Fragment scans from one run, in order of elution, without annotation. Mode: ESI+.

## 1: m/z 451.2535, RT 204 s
100.0770; 5%
129.1047; 3%
134.0977; 6%
140.0715; 11%
158.0780; 3%
161.1060; 3%
162.0902; 3%
168.0670; 3%
186.0754; 2%
245.1502; 12%
274.1535; 2%
292.1670; 2%
304.1584; 3%
322.1800; 2%
392.1817; 2%
451.2548; 100%

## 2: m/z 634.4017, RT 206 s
202.1446; 1%
246.1666; 2%
290.1966; 3%
308.2032; 1%
334.2225; 3%
352.2355; 5%
396.2583; 11%
397.2596; 3%
440.2858; 15%
441.2885; 4%
484.3131; 14%
485.3124; 3%
528.3397; 10%
529.3423; 3%
530.3489; 1%
634.4011; 100%

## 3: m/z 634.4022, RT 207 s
202.1469; 1%
246.1677; 4%
264.1777; 2%
290.1957; 6%
308.2065; 3%
334.2255; 4%
352.2329; 10%
396.2599; 18%
397.2605; 3%
440.2858; 22%
441.2898; 5%
442.2967; 1%
484.3113; 22%
485.3154; 6%
528.3375; 7%
529.3422; 1%
572.3578; 2%
634.4005; 100%

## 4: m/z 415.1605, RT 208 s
109.0763; 11%
153.0642; 8%
170.0916; 17%
180.1140; 7%
192.0646; 19%
264.0841; 5%
291.1469; 5%
329.1659; 8%
369.1549; 7%
371.1702; 12%
373.1451; 9%
397.1459; 6%
415.1608; 100%

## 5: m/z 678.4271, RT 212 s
246.1728; 3%
290.1952; 4%
291.2028; 1%
334.2229; 4%
352.2289; 3%
378.2502; 1%
396.2584; 9%
397.2464; 1%
440.2876; 14%
441.2879; 3%
484.3106; 15%
485.3130; 4%
528.3377; 10%
529.3400; 4%
530.3441; 1%
572.3640; 4%
573.3685; 2%
678.4265; 100%

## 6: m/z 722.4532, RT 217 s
246.1710; 2%
290.1939; 2%
334.2249; 1%
352.2332; 1%
396.2589; 5%
397.2660; 1%
440.2888; 8%
441.2820; 2%
484.3115; 11%
485.3154; 4%
528.3367; 10%
529.3369; 4%
530.3487; 1%
572.3634; 9%
573.3677; 2%
616.3911; 3%
617.3917; 1%
722.4534; 100%

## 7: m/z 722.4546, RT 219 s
378.2517; 5%
396.2618; 6%
440.2902; 10%
484.3129; 9%
485.3145; 4%
528.3427; 5%
529.3420; 4%
572.3751; 6%
622.0407; 4%
722.4537; 100%

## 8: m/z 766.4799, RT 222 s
129.0996; 1%
290.1955; 2%
334.2245; 2%
378.2472; 1%
396.2565; 2%
440.2896; 5%
441.2812; 2%
484.3111; 10%
485.3182; 2%
528.3392; 13%
529.3406; 3%
572.3618; 12%
573.3668; 3%
616.3926; 5%
617.3912; 2%
622.0278; 1%
660.4233; 2%
766.4796; 100%

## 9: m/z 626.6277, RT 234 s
129.1019; 7%
159.0890; 9%
175.0777; 4%
186.1234; 4%
187.0875; 3%
343.1619; 3%
414.9777; 4%
456.9927; 5%
478.9919; 4%
540.0112; 5%
541.0108; 12%
542.0094; 8%
559.0164; 6%
560.0206; 4%
622.0200; 3%
623.0307; 100%
624.0355; 64%
625.0322; 7%

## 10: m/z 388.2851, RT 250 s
112.1112; 10%
138.1263; 4%
164.1447; 3%
166.1602; 2%
178.1579; 5%
192.1753; 3%
276.2253; 2%
326.2844; 9%
370.2729; 7%
388.2839; 100%

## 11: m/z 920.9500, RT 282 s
227.1395; 75%
284.1287; 12%
298.1750; 55%
299.1808; 19%
321.0692; 24%
329.1831; 15%
367.2016; 14%
385.2068; 21%
424.2207; 100%
425.2240; 19%
442.2314; 59%
463.1467; 14%
555.3127; 70%
556.3205; 16%
576.2299; 17%
608.2829; 13%
626.3502; 20%
640.3252; 13%

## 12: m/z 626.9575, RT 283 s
477.9913; 4%
540.9999; 4%
542.0073; 11%
623.0324; 17%
624.0330; 100%
625.0458; 10%

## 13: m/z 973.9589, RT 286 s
227.1376; 37%
298.1758; 62%
329.1809; 16%
367.1979; 14%
385.2091; 14%
424.2178; 100%
425.2260; 25%
442.2300; 64%
443.2358; 12%
498.1308; 13%
555.3155; 50%
556.3169; 23%
569.1719; 11%
626.3508; 41%
627.3560; 22%
640.3281; 14%
753.2853; 11%
753.4097; 13%

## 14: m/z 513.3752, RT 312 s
170.1542; 100%
171.1558; 13%
370.2449; 4%
496.3430; 7%
497.3514; 3%

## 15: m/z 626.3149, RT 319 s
179.0493; 5%
233.0609; 3%
308.0924; 4%
393.9684; 3%
394.9753; 2%
477.9861; 2%
478.9919; 4%
538.2489; 6%
539.2640; 3%
540.0138; 2%
541.0101; 12%
559.0161; 3%
622.0253; 4%
623.0310; 100%
624.0312; 25%

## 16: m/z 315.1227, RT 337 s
105.0329; 14%
115.0530; 6%
131.0010; 9%
135.0425; 24%
143.0501; 11%
149.0126; 7%
149.0604; 51%
159.0449; 6%
171.0440; 13%
173.0632; 9%
201.0524; 100%
202.0567; 7%
272.1299; 52%

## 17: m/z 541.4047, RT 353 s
198.1841; 100%
199.1895; 14%
370.2437; 5%
524.3945; 5%
525.3814; 6%

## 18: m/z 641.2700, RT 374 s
104.1102; 4%
265.0054; 4%
283.0178; 100%
284.0240; 7%
359.2550; 19%
641.2711; 23%

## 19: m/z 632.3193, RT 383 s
93.0703; 5%
95.0872; 5%
109.1040; 4%
122.0614; 4%
129.0580; 5%
131.0840; 4%
133.1004; 4%
140.0734; 4%
158.0874; 7%
171.1147; 5%
174.0752; 5%
176.0916; 14%
220.0371; 16%
256.0596; 4%
359.2051; 7%
359.2581; 100%
360.2615; 24%
361.2630; 7%

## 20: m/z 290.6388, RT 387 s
86.0965; 18%
104.1080; 31%
118.9210; 13%
124.9998; 74%
136.9328; 16%
139.0301; 12%
162.9471; 14%
166.0636; 13%
172.9532; 19%
180.9554; 26%
184.0725; 100%
198.9677; 20%
211.0626; 12%
216.9783; 26%
226.2158; 47%
227.2212; 12%
240.0988; 29%
256.2627; 16%

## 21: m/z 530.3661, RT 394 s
104.1061; 9%
124.9960; 5%
184.0733; 50%
185.0781; 6%
228.9700; 3%
313.1724; 4%
375.1451; 5%
386.3141; 3%
488.2338; 5%
512.3195; 3%
530.3665; 100%

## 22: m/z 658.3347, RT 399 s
119.0844; 3%
122.0598; 2%
131.0855; 2%
133.1020; 3%
140.0710; 3%
158.0813; 8%
176.0915; 6%
208.0350; 2%
220.0364; 11%
238.0501; 2%
274.0668; 3%
385.2736; 100%
386.2770; 24%
387.2827; 3%
604.3057; 3%

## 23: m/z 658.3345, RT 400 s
93.0709; 2%
119.0850; 3%
122.0606; 3%
131.0863; 2%
133.1002; 4%
140.0706; 4%
158.0820; 12%
174.0749; 3%
176.0923; 12%
208.0346; 3%
220.0364; 13%
274.0652; 3%
294.0727; 3%
385.2079; 3%
385.2736; 100%
386.2778; 33%
387.2800; 5%
604.3024; 5%

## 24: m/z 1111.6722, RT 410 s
104.1073; 20%
184.0724; 31%
185.0775; 2%
526.3298; 3%
544.3395; 100%
545.3439; 30%
546.3471; 5%
550.3324; 3%
566.3212; 6%
568.3396; 83%
569.3428; 26%
570.3489; 5%
590.3243; 2%
1111.6733; 18%

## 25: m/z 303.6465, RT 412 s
91.0550; 44%
92.0577; 4%
104.1067; 2%
112.9946; 3%
124.9986; 3%
131.0012; 4%
136.9287; 4%
154.9424; 8%
172.9536; 2%
184.0703; 6%
190.9620; 3%
198.9654; 4%
210.9701; 3%
212.2377; 100%
213.2409; 15%
216.9699; 2%
228.9778; 3%

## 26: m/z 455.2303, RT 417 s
109.1037; 2%
142.0228; 2%
143.0337; 38%
145.0497; 29%
155.0099; 4%
173.0219; 2%
225.0068; 9%
282.2777; 14%
283.2794; 4%
313.2736; 100%
314.2791; 22%
315.2801; 2%
375.2553; 3%

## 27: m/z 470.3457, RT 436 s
217.1033; 1%
296.2971; 1%
327.2913; 5%
328.2985; 1%
470.3449; 100%

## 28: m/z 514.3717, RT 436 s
104.1050; 4%
184.0714; 11%
185.0770; 5%
186.0778; 1%
255.2550; 1%
339.2905; 4%
340.2906; 2%
511.3655; 2%
512.3564; 1%
514.3713; 100%

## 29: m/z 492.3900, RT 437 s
184.0743; 19%
254.2473; 100%
255.2490; 19%
353.3034; 7%
447.2456; 6%
448.3571; 5%

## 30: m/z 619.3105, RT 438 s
133.0856; 1%
184.0714; 1%
289.9409; 1%
331.9531; 1%
393.9729; 2%
413.9746; 2%
415.9707; 2%
455.9856; 3%
457.9824; 1%
475.9941; 3%
477.9891; 6%
499.3596; 4%
500.3654; 1%
539.3534; 1%
540.0059; 15%
541.0051; 2%
558.0167; 5%
619.3105; 100%

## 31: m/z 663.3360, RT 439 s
133.0860; 1%
543.3864; 2%
561.4021; 1%
562.4010; 1%
563.4033; 1%
622.0217; 1%
663.3361; 100%

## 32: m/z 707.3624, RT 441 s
133.0858; 1%
177.1126; 1%
184.0725; 1%
298.3438; 1%
587.4149; 1%
605.4289; 1%
606.4305; 1%
607.4320; 2%
707.3627; 100%

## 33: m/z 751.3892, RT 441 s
133.0884; 1%
177.1117; 1%
628.5010; 5%
629.4988; 2%
631.4372; 1%
649.4482; 2%
650.4518; 2%
651.4550; 4%
652.4543; 1%
672.5175; 1%
751.3882; 100%

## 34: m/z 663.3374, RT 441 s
85.1045; 4%
89.0610; 14%
113.1304; 4%
117.0920; 6%
133.0843; 18%
177.1125; 11%
184.0710; 9%
213.2225; 6%
257.2401; 4%
301.2734; 6%
337.1020; 7%
413.1942; 4%
425.1834; 8%
543.3937; 5%
622.0248; 25%
663.3356; 100%

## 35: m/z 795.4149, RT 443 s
89.0612; 2%
133.0855; 3%
177.1099; 1%
184.0736; 2%
213.2218; 1%
257.2454; 1%
672.5264; 2%
673.5257; 1%
693.4730; 2%
694.4807; 3%
695.4797; 3%
696.4858; 1%
715.5214; 1%
791.5056; 1%
792.4005; 1%
792.4852; 1%
793.4694; 1%
795.4144; 100%

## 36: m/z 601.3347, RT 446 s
104.1061; 8%
133.0851; 5%
155.0118; 15%
173.0196; 6%
177.1123; 5%
184.0727; 94%
185.0772; 6%
267.2681; 5%
335.0713; 6%
341.3056; 100%
342.3079; 21%
415.3217; 6%
451.2077; 5%
457.2197; 5%
556.3526; 17%
556.8452; 9%
598.3860; 15%
599.3875; 9%

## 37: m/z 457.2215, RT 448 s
142.9381; 17%
195.1242; 3%
355.2872; 1%
377.2645; 5%
457.2207; 100%

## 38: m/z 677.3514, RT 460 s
133.0866; 1%
554.4631; 2%
555.4663; 1%
557.4002; 2%
575.4157; 1%
577.4199; 1%
677.3514; 100%

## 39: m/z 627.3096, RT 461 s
184.0739; 6%
233.0712; 4%
251.0810; 4%
277.0955; 8%
303.1060; 2%
321.1228; 2%
355.3194; 3%
459.3044; 1%
503.3234; 7%
504.3448; 1%
531.3925; 1%
547.3534; 31%
548.3585; 6%
549.3641; 2%
624.0341; 15%
624.3951; 3%
625.0406; 3%
627.3092; 100%

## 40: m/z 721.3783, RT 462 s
133.0854; 1%
598.4865; 1%
599.4926; 1%
601.4304; 1%
619.4406; 1%
620.4401; 1%
621.4437; 2%
721.3775; 100%

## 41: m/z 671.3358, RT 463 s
503.2464; 7%
575.4127; 100%
576.4163; 32%
577.4251; 5%
591.3760; 17%
592.3821; 9%
623.0284; 6%
671.3395; 72%

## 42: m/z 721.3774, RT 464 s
89.0611; 3%
133.0850; 6%
177.1133; 3%
183.2116; 2%
184.0718; 1%
221.1355; 1%
422.1868; 1%
439.2069; 1%
459.2787; 1%
601.4377; 1%
619.4355; 1%
620.4404; 2%
621.4435; 1%
641.4893; 1%
673.4258; 3%
673.9306; 2%
719.3417; 1%
721.3779; 100%

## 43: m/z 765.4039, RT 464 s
89.0591; 1%
133.0863; 3%
177.1105; 1%
183.2092; 1%
184.0732; 4%
271.2624; 1%
421.1912; 1%
642.5152; 1%
645.4510; 1%
646.4512; 1%
663.4656; 1%
664.4708; 3%
665.4686; 4%
666.4681; 1%
685.5082; 1%
717.4415; 1%
717.9553; 1%
765.4045; 100%

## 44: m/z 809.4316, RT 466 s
89.0605; 1%
117.0903; 1%
133.0847; 3%
177.1127; 3%
184.0735; 28%
185.0763; 1%
271.2625; 1%
315.2907; 1%
427.2140; 2%
665.5513; 2%
707.4932; 2%
708.4873; 4%
709.4916; 3%
729.5385; 2%
806.6026; 1%
807.5563; 1%
809.4310; 100%

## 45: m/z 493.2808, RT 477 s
184.0731; 2%
238.1659; 6%
282.2796; 97%
283.2809; 20%
284.2858; 2%
320.3276; 4%
413.3235; 100%
414.3260; 26%
415.3280; 5%
476.3952; 4%

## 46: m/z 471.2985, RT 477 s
89.0598; 8%
133.0847; 10%
195.1245; 8%
238.1609; 8%
282.2787; 100%
329.2333; 14%
341.1889; 5%
347.2422; 4%
391.1814; 7%
391.3471; 4%
409.1898; 9%
427.2034; 4%
468.5433; 6%

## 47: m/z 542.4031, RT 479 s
104.1093; 4%
124.9990; 4%
184.0738; 31%
185.0773; 6%
355.3184; 4%
457.3513; 25%
458.3534; 16%
459.3572; 27%
460.3586; 5%
539.3965; 4%
540.3884; 4%
542.4031; 100%

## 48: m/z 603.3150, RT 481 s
89.0589; 1%
133.0867; 1%
142.9382; 1%
184.0769; 1%
483.3688; 4%
484.3675; 1%
523.3567; 2%
524.3679; 1%
600.3027; 1%
601.2917; 1%
603.3149; 100%

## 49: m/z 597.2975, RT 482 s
184.0729; 1%
189.0426; 1%
207.0574; 3%
233.0670; 3%
251.0804; 6%
277.0979; 5%
385.2590; 2%
403.2721; 3%
429.2899; 3%
447.2975; 3%
471.3691; 2%
473.3126; 12%
474.3180; 3%
517.3418; 40%
518.3407; 9%
519.3439; 3%
539.3007; 1%
597.2986; 100%

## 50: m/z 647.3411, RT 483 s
133.0850; 1%
184.0737; 1%
527.3924; 3%
528.3977; 1%
647.3409; 100%

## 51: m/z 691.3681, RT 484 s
133.0849; 1%
184.0746; 1%
308.2946; 1%
568.4744; 1%
571.4215; 2%
572.4260; 1%
589.4385; 1%
591.4379; 1%
691.3676; 100%

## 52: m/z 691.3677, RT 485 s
133.0854; 1%
177.1136; 1%
184.0708; 1%
308.2917; 1%
571.4169; 2%
572.4203; 1%
589.4260; 1%
590.4288; 1%
591.4351; 1%
691.3677; 100%

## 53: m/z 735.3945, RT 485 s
133.0877; 1%
184.0723; 2%
612.5061; 1%
615.4429; 1%
633.4538; 1%
634.4589; 1%
635.4592; 2%
732.3851; 1%
735.3941; 100%

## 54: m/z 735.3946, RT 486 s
89.0607; 1%
133.0846; 2%
177.1117; 1%
184.0717; 3%
615.4473; 1%
633.4557; 2%
634.4590; 1%
635.4603; 2%
655.4973; 1%
731.9009; 1%
735.3938; 100%

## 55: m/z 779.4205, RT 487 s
133.0862; 1%
177.1116; 1%
184.0732; 2%
656.5248; 1%
677.4839; 1%
678.4850; 3%
679.4898; 3%
699.5297; 1%
779.4200; 100%

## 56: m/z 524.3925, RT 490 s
86.0998; 1%
184.0740; 2%
217.1033; 1%
329.2416; 1%
341.1794; 11%
342.1829; 2%
355.2576; 1%
373.2647; 1%
435.2095; 3%
436.2206; 1%
453.2209; 2%
524.3920; 100%

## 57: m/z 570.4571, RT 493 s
89.0596; 77%
133.0860; 100%
177.1123; 65%
184.0728; 83%
479.2311; 60%
480.2349; 32%
553.4323; 26%
568.4196; 44%

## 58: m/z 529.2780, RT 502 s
85.0308; 2%
89.0608; 2%
133.0852; 4%
142.9395; 4%
203.0527; 2%
239.1502; 4%
409.3223; 2%
449.3173; 3%
526.3441; 6%
526.8303; 3%
527.3415; 2%
529.2771; 100%

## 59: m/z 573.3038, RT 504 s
89.0607; 1%
133.0849; 1%
142.9391; 2%
184.0733; 3%
283.1745; 1%
453.3562; 5%
454.3574; 1%
493.3488; 2%
571.2899; 1%
573.3041; 100%

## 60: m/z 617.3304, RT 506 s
393.9747; 1%
475.9887; 1%
477.9905; 1%
497.3816; 3%
498.3852; 1%
537.3756; 1%
540.0080; 2%
558.0175; 1%
617.3306; 100%

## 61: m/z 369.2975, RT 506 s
135.0112; 5%
267.0928; 5%
269.2235; 6%
367.1462; 6%
367.1937; 100%
369.2987; 62%

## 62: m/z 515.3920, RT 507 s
121.1017; 1%
223.0578; 1%
331.2180; 2%
367.1920; 17%
368.1974; 4%
369.1979; 1%
515.3924; 100%

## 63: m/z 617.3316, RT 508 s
89.0599; 7%
133.0876; 13%
177.1107; 8%
184.0768; 5%
327.1974; 5%
331.9528; 3%
351.9560; 4%
393.9683; 8%
413.9798; 4%
415.9774; 4%
455.9886; 7%
475.9917; 11%
477.9865; 14%
497.3777; 5%
537.4401; 5%
540.0056; 34%
558.0179; 14%
617.3311; 100%

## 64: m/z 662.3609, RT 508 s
133.0853; 2%
541.4080; 7%
542.4127; 2%
662.3599; 100%

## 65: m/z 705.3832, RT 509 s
184.0737; 1%
582.4955; 1%
585.4366; 1%
603.4453; 1%
605.4506; 1%
705.3833; 100%

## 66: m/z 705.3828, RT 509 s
133.0856; 1%
184.0723; 1%
585.4296; 1%
603.4457; 1%
604.4503; 1%
605.4492; 1%
705.3833; 100%

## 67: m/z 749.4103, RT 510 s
133.0856; 1%
184.0727; 1%
626.5254; 1%
647.4706; 1%
648.4728; 1%
649.4759; 2%
749.4096; 100%

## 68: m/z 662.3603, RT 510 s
89.0614; 14%
133.0860; 33%
177.1079; 6%
184.0728; 12%
231.1575; 5%
287.1846; 7%
288.1899; 4%
521.4209; 11%
522.4238; 5%
541.4097; 8%
581.4613; 8%
599.4009; 7%
599.8873; 6%
600.3767; 4%
621.4021; 7%
621.9003; 7%
659.4941; 6%
662.3605; 100%

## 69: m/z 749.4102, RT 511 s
89.0600; 1%
133.0843; 1%
177.1091; 1%
184.0724; 1%
629.4639; 1%
647.4736; 1%
648.4766; 1%
649.4755; 3%
749.4098; 100%

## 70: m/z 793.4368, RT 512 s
133.0866; 1%
184.0733; 40%
185.0763; 3%
653.5536; 1%
691.4969; 2%
692.5018; 5%
693.5035; 4%
793.4349; 100%

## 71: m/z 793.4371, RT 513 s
184.0733; 100%
185.0755; 5%
793.4373; 28%

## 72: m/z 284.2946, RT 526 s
88.0776; 12%
201.0524; 3%
284.2941; 100%

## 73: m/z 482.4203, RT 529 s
85.0290; 41%
85.1020; 2%
86.0321; 3%
95.0882; 2%
109.1024; 3%
111.1162; 2%
121.0997; 3%
144.1007; 12%
297.2040; 3%
321.3174; 3%
339.2927; 3%
423.3432; 6%
480.5508; 38%
482.4203; 100%

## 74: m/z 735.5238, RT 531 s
184.0730; 49%
185.0768; 4%
732.5568; 2%
733.4103; 3%
733.5516; 3%
735.5219; 100%

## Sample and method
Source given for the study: food metagenome
Acquired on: maXis
Preparation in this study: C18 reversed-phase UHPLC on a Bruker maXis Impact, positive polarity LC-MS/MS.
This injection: setting: food; material: fish; method: maXis Impact C18 RP-UHPLC positive mode
Dataset: GFOP CMI workshop test data
Accession: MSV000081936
